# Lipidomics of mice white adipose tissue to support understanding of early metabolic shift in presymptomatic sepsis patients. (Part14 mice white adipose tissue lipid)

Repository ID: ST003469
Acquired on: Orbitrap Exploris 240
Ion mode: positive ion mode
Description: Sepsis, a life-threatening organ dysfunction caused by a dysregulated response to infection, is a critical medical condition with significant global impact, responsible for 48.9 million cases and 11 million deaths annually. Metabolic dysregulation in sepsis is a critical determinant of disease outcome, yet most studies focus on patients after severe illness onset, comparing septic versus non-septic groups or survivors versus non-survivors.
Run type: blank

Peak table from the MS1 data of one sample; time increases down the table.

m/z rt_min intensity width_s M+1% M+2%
914.013 5.28 6.9e4 13 78 -
914.682 5.29 9.0e4 21 - -
690.269 5.29 6.4e4 19 - -
469.800 5.30 1.2e5 5 - -
933.361 5.30 7.9e4 5 - -
675.508 5.30 5.4e4 45 - -
687.507 5.30 5.4e4 7 - -
462.147 5.35 1.9e5 7 37 25
933.695 5.35 9.1e4 38 - -
446.121 5.36 7.2e4 11 - -
705.031 5.39 6.4e4 27 - -
690.522 5.39 5.5e4 25 - -
745.878 5.42 5.2e4 21 - -
738.707 5.43 5.0e4 9 - -
721.529 5.43 4.8e4 23 - -
668.227 5.43 4.7e4 7 - -
623.169 5.44 8.0e4 5 50 46
704.780 5.47 6.6e4 37 - -
934.029 5.48 7.2e4 35 - -
738.372 5.49 5.0e4 17 - -
934.364 5.56 4.7e4 33 - -
731.536 5.57 5.3e4 11 - -
719.290 5.58 7.7e4 13 - -
952.707 5.58 5.6e4 29 - -
738.541 5.63 4.8e4 31 - -
953.042 5.64 8.2e4 33 - -
731.035 5.64 5.1e4 24 - -
765.224 5.69 5.1e4 22 - -
953.710 5.72 6.0e4 23 - -
782.403 5.72 4.9e4 8 - -
733.548 5.73 8.4e4 29 - -
748.214 5.73 7.0e4 11 - -
746.149 5.73 6.7e4 19 - -
719.792 5.73 6.1e4 14 - -
740.877 5.73 6.0e4 15 - -
719.540 5.74 8.2e4 10 - -
731.202 5.75 4.9e4 19 - -
772.729 5.75 4.7e4 17 - -
747.150 5.76 4.8e4 15 - -
643.151 5.76 4.7e4 13 - -
